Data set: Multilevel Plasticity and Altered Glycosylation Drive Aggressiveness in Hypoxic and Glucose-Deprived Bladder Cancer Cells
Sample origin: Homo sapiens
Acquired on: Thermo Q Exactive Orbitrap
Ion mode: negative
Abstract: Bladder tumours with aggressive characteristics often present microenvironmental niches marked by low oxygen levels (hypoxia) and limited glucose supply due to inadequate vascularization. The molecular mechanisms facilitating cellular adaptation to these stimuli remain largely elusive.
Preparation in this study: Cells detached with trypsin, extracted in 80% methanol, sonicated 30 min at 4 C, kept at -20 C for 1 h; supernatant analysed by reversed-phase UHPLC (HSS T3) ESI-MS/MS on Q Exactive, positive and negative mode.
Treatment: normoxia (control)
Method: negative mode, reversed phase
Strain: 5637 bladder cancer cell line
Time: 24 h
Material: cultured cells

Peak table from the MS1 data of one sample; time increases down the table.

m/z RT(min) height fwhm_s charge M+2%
776.5540 13.74 4.9e4 33 - -
208.0979 13.74 4.6e4 39 - -
762.5369 13.74 4.6e4 31 - -
119.0242 13.74 4.3e4 13 - -
110.9748 13.74 4.2e4 16 - -
95.9751 13.77 1.6e5 138 - -
156.9907 13.77 6.4e4 15 - -
129.0913 13.77 5.5e4 38 - -
183.0036 13.77 5.2e4 19 - -
370.9944 13.77 4.6e4 17 - -
269.8122 13.77 4.4e4 16 - -
186.0169 13.77 4.3e4 11 - -
145.0504 13.77 4.1e4 25 - -
793.5048 13.81 7.5e4 65 - -
185.0578 13.81 4.4e4 15 - -
817.5363 13.81 4.0e4 9 - -
297.2443 13.83 6.9e4 53 - -
227.9739 13.83 4.1e4 16 - -
146.0572 13.83 4.0e4 29 - -
136.8979 13.85 4.7e4 61 - -
117.0547 13.85 4.5e4 9 - -
116.9345 13.88 1.5e5 9 - -
127.9262 13.88 8.8e4 9 - -
144.9971 13.88 5.5e4 43 - -
134.8993 13.88 4.2e4 12 - -
733.5270 13.90 8.6e4 5 - -
249.0782 13.90 4.6e4 19 - -
325.3121 13.90 4.5e4 7 - -
248.0806 13.92 3.9e5 25 - -
511.3058 13.92 2.0e5 29 - -
716.5266 13.92 8.0e4 153 - -
823.5774 13.92 6.0e4 144 - -
201.9061 13.92 5.2e4 32 - -
118.0206 13.92 5.2e4 37 - -
110.9748 13.92 4.7e4 5 - -
433.3468 13.92 4.6e4 25 - -
167.8771 13.94 5.1e5 228 - -
146.0199 13.94 9.0e4 70 - -
112.9911 13.94 5.8e4 20 - -
116.0246 13.94 4.7e4 60 - -
